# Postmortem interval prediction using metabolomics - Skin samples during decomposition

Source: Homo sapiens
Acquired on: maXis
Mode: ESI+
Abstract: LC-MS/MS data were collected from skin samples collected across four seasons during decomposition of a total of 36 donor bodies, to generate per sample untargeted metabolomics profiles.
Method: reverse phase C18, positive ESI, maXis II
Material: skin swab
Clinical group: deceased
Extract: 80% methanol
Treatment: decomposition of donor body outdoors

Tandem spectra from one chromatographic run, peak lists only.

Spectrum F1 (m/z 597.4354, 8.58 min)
strong (>30%): 423.364 424.354
medium (5-30%): 171.101 175.141 179.184 211.090 232.171 249.138 267.196 279.229 284.264 310.303 341.248 341.290 395.357 411.371 412.253 425.368 437.284 533.370 561.506 595.503

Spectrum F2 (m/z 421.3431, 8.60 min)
strong (>30%): 217.155 421.347
medium (5-30%): 95.088 155.090 161.134 166.131 173.130 174.118 179.097 180.988 191.146 191.177 192.156 218.164 223.143 231.169 243.174 259.244 269.180 311.117 403.325 403.344

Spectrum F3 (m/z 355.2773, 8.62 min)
strong (>30%): 160.129 173.132 181.182 185.093 223.036 251.273 297.685 316.259 317.207 337.242 338.337
medium (5-30%): 172.133 295.247

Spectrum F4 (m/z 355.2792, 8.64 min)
strong (>30%): 355.280
medium (5-30%): 117.933 239.223 299.200 338.253 353.197 353.249
weak (<5%): 267.269 353.274

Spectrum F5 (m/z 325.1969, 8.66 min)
strong (>30%): 325.197
medium (5-30%): 186.189
weak (<5%): 200.201 229.178 231.158 240.231 273.135 323.270 323.307 323.338

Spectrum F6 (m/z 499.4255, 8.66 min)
strong (>30%): 97.107 179.100 263.217 263.239 281.239 282.255 299.257 481.422 482.432
medium (5-30%): 96.076 155.107 161.098 175.143 197.088 197.185 215.152 245.227 253.250 279.207 282.211 300.249 300.268

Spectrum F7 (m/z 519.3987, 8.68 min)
strong (>30%): 319.226 517.385 519.392
medium (5-30%): 115.077 117.091 175.127 211.171 233.045 237.156 247.162 263.166 287.022 307.179 313.225 319.089 321.233 335.323 349.304 448.258 461.326 503.397 517.253

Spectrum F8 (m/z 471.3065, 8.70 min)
strong (>30%): 471.307
medium (5-30%): 83.054 85.065 355.266 431.393 455.377 469.329 469.382
weak (<5%): 93.056 123.119 139.151 185.130 203.116 262.125 302.261 372.271 412.352 430.394 433.396 442.132 468.319 469.285

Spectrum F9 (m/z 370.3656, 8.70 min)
strong (>30%): 370.363
medium (5-30%): 100.105 129.059 156.119 163.146 296.302 321.267 322.317 335.324 355.229

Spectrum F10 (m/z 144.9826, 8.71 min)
strong (>30%): 121.966 144.981
medium (5-30%): 103.956 123.964 131.960
weak (<5%): 133.961

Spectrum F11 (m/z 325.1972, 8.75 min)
strong (>30%): 325.195
medium (5-30%): 107.077 150.056 267.117 307.207
weak (<5%): 110.108

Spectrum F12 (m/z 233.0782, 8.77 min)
strong (>30%): 233.080
medium (5-30%): 188.091

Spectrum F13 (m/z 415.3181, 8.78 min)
strong (>30%): 109.094 129.049 137.134 189.157 192.191 199.151 215.183 241.151 257.219 340.307 356.324 381.350 395.354 396.383 397.297 413.267 413.380
medium (5-30%): 187.055 227.170 396.339 413.138

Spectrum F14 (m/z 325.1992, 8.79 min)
strong (>30%): 84.089 129.062 158.073 284.306 308.117 308.251

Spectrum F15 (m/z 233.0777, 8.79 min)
strong (>30%): 233.076
medium (5-30%): 171.134

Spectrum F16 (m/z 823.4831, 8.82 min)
strong (>30%): 823.473
medium (5-30%): 343.281 637.287 693.296 693.354 767.414 819.612 820.508 820.681 821.340 821.466
weak (<5%): 168.096 177.090 262.084 349.103 365.248 397.269 491.221 636.196 721.410 820.779 821.655

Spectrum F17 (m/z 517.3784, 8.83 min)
strong (>30%): 228.195 233.106 235.132
medium (5-30%): 212.127 214.126 219.101 261.080 263.165 271.193 295.254 307.224 321.230 322.246 333.293 390.230 452.367 479.330 514.453 515.221 515.354 515.402 515.509

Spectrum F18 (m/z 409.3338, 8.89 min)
strong (>30%): 407.336 407.376 409.330
medium (5-30%): 201.153 202.123 204.189 205.126 206.194 231.192 241.188 255.156 255.214 257.232 271.183 271.243 291.189 295.230 297.254 355.264 364.256 366.391 391.382

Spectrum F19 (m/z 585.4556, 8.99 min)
strong (>30%): 411.356
medium (5-30%): 91.982 173.134 177.123 177.149 239.132 301.121 301.145 317.165 332.329 337.236 383.331 397.312 412.334 412.367 413.372 423.319 429.338 449.386 506.326 583.379 583.451

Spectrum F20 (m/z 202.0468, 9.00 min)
strong (>30%): 115.021 155.961

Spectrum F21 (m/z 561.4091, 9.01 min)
strong (>30%): 255.224 561.410
medium (5-30%): 185.137 201.171 204.189 219.219 227.149 249.143 256.221 265.216 271.232 307.263 329.195 337.084 362.304 383.328 386.296 389.252 496.316 503.340 544.502 558.382

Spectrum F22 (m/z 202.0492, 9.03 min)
strong (>30%): 202.050
medium (5-30%): 156.967 169.947

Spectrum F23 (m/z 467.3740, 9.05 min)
strong (>30%): 467.372
medium (5-30%): 126.062 153.061 167.146 245.187 261.178 339.230 380.378 390.372 397.348 431.303 449.455
weak (<5%): 465.367

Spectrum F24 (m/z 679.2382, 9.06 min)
strong (>30%): 337.112 365.135
medium (5-30%): 137.120 255.147 293.166 312.057 337.052 338.115 351.203 366.141 657.345 663.439 677.467
weak (<5%): 149.135 177.108 177.130 182.068 239.158 267.108 363.268 365.082 423.332

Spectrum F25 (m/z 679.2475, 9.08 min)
strong (>30%): 337.095 365.132
medium (5-30%): 125.895 181.152 183.100 189.137 191.094 233.098 265.009 283.266 337.070 354.276 365.036 366.140 421.332 475.244 540.166 607.402 660.498 663.445 677.415 677.465

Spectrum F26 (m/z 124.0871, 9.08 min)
strong (>30%): 124.088
medium (5-30%): 123.093 124.063
weak (<5%): 122.977

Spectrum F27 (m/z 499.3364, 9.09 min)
strong (>30%): 499.335
medium (5-30%): 83.062 261.115 296.187 313.190 463.374 496.387
weak (<5%): 252.210 290.259 292.231 365.152 373.300 405.391 418.871 463.432 472.262 475.289 495.405 497.339 497.391 497.435

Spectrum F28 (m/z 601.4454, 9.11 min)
strong (>30%): 317.169 318.170 365.138 601.437
medium (5-30%): 113.115 170.107 187.132 213.132 215.142 255.229 260.178 261.216 283.268 315.162 319.193 319.220 337.094 411.370 412.359 416.322 599.428 599.482

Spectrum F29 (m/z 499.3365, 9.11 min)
strong (>30%): 499.339
medium (5-30%): 496.410
weak (<5%): 138.106 163.080 194.133 215.095 232.118 245.243 307.199 357.304 369.110 378.288 439.351 445.437 456.350 457.319 463.434 479.374 480.469 485.790 496.445 497.415

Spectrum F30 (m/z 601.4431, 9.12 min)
strong (>30%): 317.173 411.367 601.441
medium (5-30%): 124.090 151.106 179.055 216.988 228.159 279.182 279.240 283.263 296.198 318.165 349.222 365.094 365.140 410.963 411.332 441.355 544.416 598.413 599.449

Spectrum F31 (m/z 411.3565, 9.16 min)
strong (>30%): 112.124 119.087 137.134 157.106 169.108 187.112 189.166 201.168 203.183 315.233 339.213 391.246 394.386 395.372 409.334 409.376

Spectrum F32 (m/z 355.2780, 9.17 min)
strong (>30%): 355.282
medium (5-30%): 159.104 219.173 331.301 332.134

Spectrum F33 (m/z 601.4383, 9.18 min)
strong (>30%): 317.168 411.359 601.445
medium (5-30%): 279.189 318.173 319.179 365.140 412.363 599.424
weak (<5%): 133.093 177.172 261.103 297.279 302.276 311.296 315.159 317.095 319.219 366.131 411.259 412.319 599.467

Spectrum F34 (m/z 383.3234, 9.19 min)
strong (>30%): 383.328
medium (5-30%): 104.969 133.090 161.114 207.132 219.211 229.203 239.146 247.235 271.211 286.265 315.019 338.352 365.246 365.420 365.718 381.248 381.339
weak (<5%): 317.298

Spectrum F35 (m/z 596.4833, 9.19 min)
strong (>30%): 277.178 295.189 296.191 411.365
medium (5-30%): 93.076 183.088 184.104 185.112 209.122 231.147 279.185 295.141 297.197 298.153 311.257 313.180 394.358 546.416 558.482 580.463 593.493 594.462

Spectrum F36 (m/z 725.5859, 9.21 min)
strong (>30%): 725.591
medium (5-30%): 262.248 284.268 547.547 722.602 723.582
weak (<5%): 81.037 263.258 285.260 288.085 311.226 321.260 411.340 442.323 546.497 590.370 607.406 610.534 685.410 708.583 709.612 723.464

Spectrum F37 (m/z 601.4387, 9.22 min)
strong (>30%): 317.175 319.191 411.363
medium (5-30%): 147.111 183.107 185.117 187.095 191.182 197.004 273.183 279.200 283.258 301.184 347.163 365.128 410.033 412.239 412.365 427.363 598.493 599.421 599.451

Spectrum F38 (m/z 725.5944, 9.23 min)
strong (>30%): 725.591
medium (5-30%): 262.253 723.545
weak (<5%): 101.096 102.097 117.088 158.121 186.098 275.171 282.099 283.247 390.266 399.365 411.342 435.311 471.276 621.401 673.584 685.434 686.440 723.469 723.651

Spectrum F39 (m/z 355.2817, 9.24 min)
strong (>30%): 88.079 161.087 299.137

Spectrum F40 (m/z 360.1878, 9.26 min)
strong (>30%): 163.074
medium (5-30%): 149.147 150.060 191.146 343.158
weak (<5%): 317.088

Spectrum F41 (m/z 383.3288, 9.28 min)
strong (>30%): 383.327
medium (5-30%): 111.112 155.173 163.149 190.176 207.215 217.133 229.199 247.249 248.228 260.252 261.263 311.268 380.221 380.391 381.306
weak (<5%): 325.390

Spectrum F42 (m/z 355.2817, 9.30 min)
strong (>30%): 156.995 222.036 325.149 352.937 353.280
medium (5-30%): 264.907

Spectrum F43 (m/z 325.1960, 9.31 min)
strong (>30%): 101.102 238.885 269.121 311.260
medium (5-30%): 264.982

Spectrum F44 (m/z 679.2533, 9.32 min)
strong (>30%): 337.108 365.134 366.143
medium (5-30%): 227.171 283.266 284.267 338.113 367.144 676.525 676.610 677.498 677.555 677.614
weak (<5%): 87.958 101.068 175.143 254.135 267.158 283.198 317.191 363.284 421.337

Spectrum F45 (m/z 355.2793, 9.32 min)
strong (>30%): 261.210 283.186

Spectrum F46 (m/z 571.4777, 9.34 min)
strong (>30%): 411.363 412.376
medium (5-30%): 115.069 176.081 203.145 221.136 259.180 261.113 261.148 263.239 271.211 283.273 323.266 337.109 351.203 393.347 411.305 412.335 413.273 437.379 453.398 553.467

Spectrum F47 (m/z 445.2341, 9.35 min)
strong (>30%): 127.136 161.099 215.089 227.167 389.188 401.266 442.322 443.278 443.344
medium (5-30%): 179.077

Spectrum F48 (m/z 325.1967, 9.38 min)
strong (>30%): 325.200
medium (5-30%): 211.084 246.027 261.883 307.274

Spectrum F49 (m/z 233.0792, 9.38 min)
strong (>30%): 233.080
medium (5-30%): 192.974

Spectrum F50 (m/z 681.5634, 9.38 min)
strong (>30%): 365.138 679.541 681.565
medium (5-30%): 337.106 338.108 366.133
weak (<5%): 97.046 125.129 169.120 197.140 207.135 240.112 243.044 255.155 284.265 284.292 285.247 337.028 339.104 367.122 367.151 379.151

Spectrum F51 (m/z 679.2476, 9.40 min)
strong (>30%): 337.105 365.136
medium (5-30%): 283.255 284.264 285.267 338.110 361.231 366.128 676.552 676.608 677.541 677.590 677.617
weak (<5%): 133.083 188.010 231.045 338.056 367.133 379.113 551.291 663.589 677.401

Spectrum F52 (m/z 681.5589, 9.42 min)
strong (>30%): 337.097 365.136 679.543 681.560
medium (5-30%): 283.253 338.105 365.060 366.136
weak (<5%): 99.112 146.117 233.078 243.099 339.069 339.111 343.203 362.237 367.144 368.157 400.202 496.261 678.544 679.428

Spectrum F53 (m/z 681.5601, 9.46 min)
strong (>30%): 365.132 681.560
medium (5-30%): 337.096 338.117 365.067 366.128 401.236 678.519 678.597 679.503 679.551
weak (<5%): 192.175 223.112 291.695 297.134 361.244 362.230 379.233 401.195 479.386 508.436 663.500

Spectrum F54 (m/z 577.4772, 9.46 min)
strong (>30%): 321.241 575.442 575.490 577.475
medium (5-30%): 109.084 153.094 191.187 233.087 253.229 261.105 263.132 278.254 279.085 279.196 281.257 283.249 337.107 338.111 365.133 437.937 459.417 493.344

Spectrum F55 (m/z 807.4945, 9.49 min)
strong (>30%): 337.097 493.379 494.388
medium (5-30%): 159.112 190.018 271.154 283.015 283.254 284.262 311.266 338.103 374.270 383.275 429.074 477.287 495.388 525.367 527.206 555.376 769.686 803.634 804.361

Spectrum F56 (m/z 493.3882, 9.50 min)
strong (>30%): 493.393
medium (5-30%): 95.084 181.118 184.878 245.023 307.804 319.816 335.125 337.094 345.206 363.727 381.176 381.230 381.268 383.282 415.806 424.806 461.344 475.317 477.357 489.807 491.335

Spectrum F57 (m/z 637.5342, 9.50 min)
strong (>30%): 635.522 637.530
medium (5-30%): 297.142 308.193 325.148 325.203 337.103 338.072 343.224 599.466 610.062 634.491 635.420
weak (<5%): 115.075 251.240 263.190 284.225 326.188 383.280 391.356 497.379 634.562

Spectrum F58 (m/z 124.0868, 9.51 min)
strong (>30%): 124.087
weak (<5%): 123.093 123.889 123.968

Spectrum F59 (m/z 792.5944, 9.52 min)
strong (>30%): 792.586
medium (5-30%): 99.083 151.101 223.183 275.095 283.253 309.233 309.273 310.259 311.245 311.300 381.248 423.370 493.296 613.425 789.650 790.665
weak (<5%): 221.159 533.344 543.442 591.386 790.506

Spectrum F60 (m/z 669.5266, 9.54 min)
strong (>30%): 669.524
medium (5-30%): 128.021 149.137 205.152 216.136 261.086 280.250 323.267 325.186 338.109 365.128 385.235 423.358 429.287 667.477 667.557
weak (<5%): 279.177 325.216 353.266 387.210 515.142 617.539

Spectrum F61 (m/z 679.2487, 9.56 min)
strong (>30%): 283.258 337.106 365.136
medium (5-30%): 284.262 297.172 338.101 366.134 379.249 676.511 676.559 676.607 677.529 677.597
weak (<5%): 161.094 283.191 338.067 339.108 361.201 365.025 367.147 379.198 676.318

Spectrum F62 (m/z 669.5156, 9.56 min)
strong (>30%): 123.066 123.080 177.140 178.122 191.169 244.103 283.222 294.163 311.295 325.179 327.132 362.240 365.137 405.349 426.398 441.321 469.345 609.529 667.482 667.523 667.558 667.585

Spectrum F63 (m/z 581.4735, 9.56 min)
strong (>30%): 135.117 239.171 263.234 281.251 299.255 579.498
medium (5-30%): 97.094 125.136 175.145 176.138 179.183 181.127 183.112 201.170 229.198 253.258 300.276 379.249 411.360 562.451 564.547 579.575
